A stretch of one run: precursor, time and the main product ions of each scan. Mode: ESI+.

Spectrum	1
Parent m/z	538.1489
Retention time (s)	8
质荷比 | 相对强度
141.1141 | 5
283.0439 | 9
299.0694 | 9
505.0991 | 9
521.1266 | 9
521.1427 | 14
521.2072 | 5
538.1416 | 29
538.1482 | 38
538.1547 | 100

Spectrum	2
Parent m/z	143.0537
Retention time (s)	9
质荷比 | 相对强度
82.9989 | 39
84.0772 | 39
84.0850 | 80
101.0071 | 80
101.1037 | 100
101.1080 | 100
102.0935 | 39

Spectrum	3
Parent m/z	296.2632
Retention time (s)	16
质荷比 | 相对强度
59.0655 | 19
149.0214 | 44
149.0248 | 57
205.0761 | 19
205.0822 | 31
205.0862 | 44
254.1671 | 19
279.1495 | 57
279.1590 | 100
296.2637 | 31

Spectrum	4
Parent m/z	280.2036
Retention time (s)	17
质荷比 | 相对强度
149.0197 | 61
149.0231 | 100
150.0269 | 85
205.0822 | 25
206.0769 | 14
206.0870 | 53

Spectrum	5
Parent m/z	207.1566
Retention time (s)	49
质荷比 | 相对强度
59.0515 | 11
73.0657 | 22
89.0606 | 22
133.0835 | 11
145.1221 | 11
145.1255 | 17
146.9164 | 28
151.0987 | 22
207.1538 | 61
207.1579 | 100

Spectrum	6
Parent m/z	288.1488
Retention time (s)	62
质荷比 | 相对强度
253.2067 | 24
271.2515 | 62
271.2608 | 100
271.2678 | 87
271.2747 | 50
288.1470 | 38

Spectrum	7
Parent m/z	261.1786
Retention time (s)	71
质荷比 | 相对强度
59.0591 | 100
84.0813 | 100
159.9573 | 100
173.0802 | 100
175.1309 | 100
189.1357 | 100
191.0916 | 100
191.1697 | 100
199.0018 | 100

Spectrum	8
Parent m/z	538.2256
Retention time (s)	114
质荷比 | 相对强度
281.0556 | 100
282.0561 | 100
283.0393 | 100
417.0227 | 100
505.1154 | 100
518.3118 | 100
521.1141 | 100
521.4366 | 50
535.0132 | 50
536.4652 | 50

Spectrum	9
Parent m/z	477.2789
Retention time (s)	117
质荷比 | 相对强度
59.0634 | 5
336.2605 | 17
372.8258 | 5
372.9650 | 5
376.1506 | 5
416.9882 | 5
459.2696 | 17
460.2784 | 11
477.2740 | 72
477.2802 | 100

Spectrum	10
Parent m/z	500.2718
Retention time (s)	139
质荷比 | 相对强度
59.0557 | 5
67.0175 | 5
483.3499 | 9
500.2661 | 48
500.2725 | 100

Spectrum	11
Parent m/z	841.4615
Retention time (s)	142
质荷比 | 相对强度
542.3203 | 23
810.4430 | 16
810.4590 | 23
810.4671 | 45
810.4792 | 55
810.9700 | 23
841.4561 | 84
841.4725 | 100

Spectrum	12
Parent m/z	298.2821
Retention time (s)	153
质荷比 | 相对强度
57.0768 | 4
136.1222 | 9
248.2352 | 22
248.2441 | 13
256.9521 | 9
256.9611 | 17
266.2480 | 17
266.2595 | 17
298.2784 | 100
298.2857 | 83

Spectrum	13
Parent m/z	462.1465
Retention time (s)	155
质荷比 | 相对强度
341.0054 | 8
341.0263 | 13
429.0798 | 17
429.0856 | 17
445.1010 | 29
445.1219 | 100
445.1278 | 50
462.1415 | 62
462.1476 | 54

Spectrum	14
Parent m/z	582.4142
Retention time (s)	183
质荷比 | 相对强度
523.3524 | 29
524.3419 | 52
524.3549 | 81
524.3613 | 100
524.3678 | 62
552.3123 | 9
552.8270 | 9
582.4133 | 67

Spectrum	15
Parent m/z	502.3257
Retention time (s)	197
质荷比 | 相对强度
104.1066 | 4
201.0542 | 4
414.8716 | 4
417.0818 | 4
419.2169 | 4
440.8114 | 4
442.9795 | 4
443.2472 | 4
502.3233 | 100
502.3296 | 77

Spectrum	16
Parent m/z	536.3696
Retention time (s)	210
质荷比 | 相对强度
281.0390 | 18
281.0509 | 18
503.1075 | 14
519.1326 | 23
519.1552 | 23
536.3672 | 100

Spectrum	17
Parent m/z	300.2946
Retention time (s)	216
质荷比 | 相对强度
89.0697 | 9
133.0833 | 9
177.1106 | 9
283.1678 | 71
283.1750 | 100
283.1797 | 52
283.1845 | 52
283.9530 | 5
284.0101 | 5
300.2976 | 24

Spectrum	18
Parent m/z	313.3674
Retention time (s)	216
质荷比 | 相对强度
59.0600 | 4
313.3643 | 100
313.3718 | 42

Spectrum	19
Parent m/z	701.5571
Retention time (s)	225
质荷比 | 相对强度
104.1091 | 5
515.8350 | 5
531.9002 | 5
549.8506 | 5
569.9492 | 5
577.9239 | 5
581.8195 | 5
583.9242 | 5
701.5555 | 100
701.5630 | 74

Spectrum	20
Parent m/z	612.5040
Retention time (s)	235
质荷比 | 相对强度
525.3708 | 16
595.4626 | 16
612.5045 | 100

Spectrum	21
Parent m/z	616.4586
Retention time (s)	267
质荷比 | 相对强度
607.9463 | 17
616.4622 | 100

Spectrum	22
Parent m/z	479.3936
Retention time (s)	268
质荷比 | 相对强度
88.1109 | 28
88.1135 | 47
88.1162 | 28
88.1189 | 24
89.1124 | 14
89.1177 | 14
89.1257 | 14
419.1232 | 9
479.3909 | 100

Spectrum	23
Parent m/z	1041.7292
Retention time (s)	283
质荷比 | 相对强度
695.8541 | 4
798.3978 | 4
920.9113 | 4
927.1044 | 4
937.8475 | 4
938.0638 | 4
957.8568 | 4
973.5753 | 4
1041.7198 | 100
1041.7335 | 49

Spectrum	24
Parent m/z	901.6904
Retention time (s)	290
质荷比 | 相对强度
358.3709 | 9
436.3601 | 9
504.0811 | 9
662.6698 | 9
686.7403 | 9
689.8281 | 9
717.6982 | 9
717.8080 | 9
901.6822 | 100
901.6949 | 100

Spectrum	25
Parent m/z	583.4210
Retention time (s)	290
质荷比 | 相对强度
59.0643 | 14
117.1146 | 14
421.3013 | 7
443.2967 | 7
457.2041 | 7
465.2329 | 7
479.2890 | 7
479.8769 | 7
583.4159 | 100
583.4261 | 93

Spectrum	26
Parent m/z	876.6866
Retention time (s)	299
质荷比 | 相对强度
548.7839 | 9
635.3758 | 9
773.8393 | 9
784.4006 | 9
788.8230 | 9
793.6916 | 9
816.3123 | 9
816.3769 | 9
876.6772 | 100
876.6856 | 82

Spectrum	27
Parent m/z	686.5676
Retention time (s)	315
质荷比 | 相对强度
149.0215 | 5
391.2806 | 9
642.7841 | 9
686.5587 | 100
686.5698 | 72
686.5772 | 76

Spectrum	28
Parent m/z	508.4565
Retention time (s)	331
质荷比 | 相对强度
491.4060 | 9
491.4217 | 29
491.4311 | 24
491.4373 | 48
508.4550 | 100

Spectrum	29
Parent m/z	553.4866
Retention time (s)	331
质荷比 | 相对强度
59.0654 | 4
447.9521 | 8
536.4489 | 28
536.4587 | 20
536.4685 | 12
553.4808 | 92
553.4941 | 100

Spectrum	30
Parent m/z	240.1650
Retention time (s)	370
质荷比 | 相对强度
85.0387 | 49
127.0795 | 49
127.0842 | 100
127.0874 | 100
134.0925 | 49
137.1281 | 49
138.0695 | 49
180.9749 | 49
198.0877 | 49
240.1659 | 100

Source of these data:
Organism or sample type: Homo sapiens
Preparation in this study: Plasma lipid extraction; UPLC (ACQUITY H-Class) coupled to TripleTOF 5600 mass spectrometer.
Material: plasma
Title: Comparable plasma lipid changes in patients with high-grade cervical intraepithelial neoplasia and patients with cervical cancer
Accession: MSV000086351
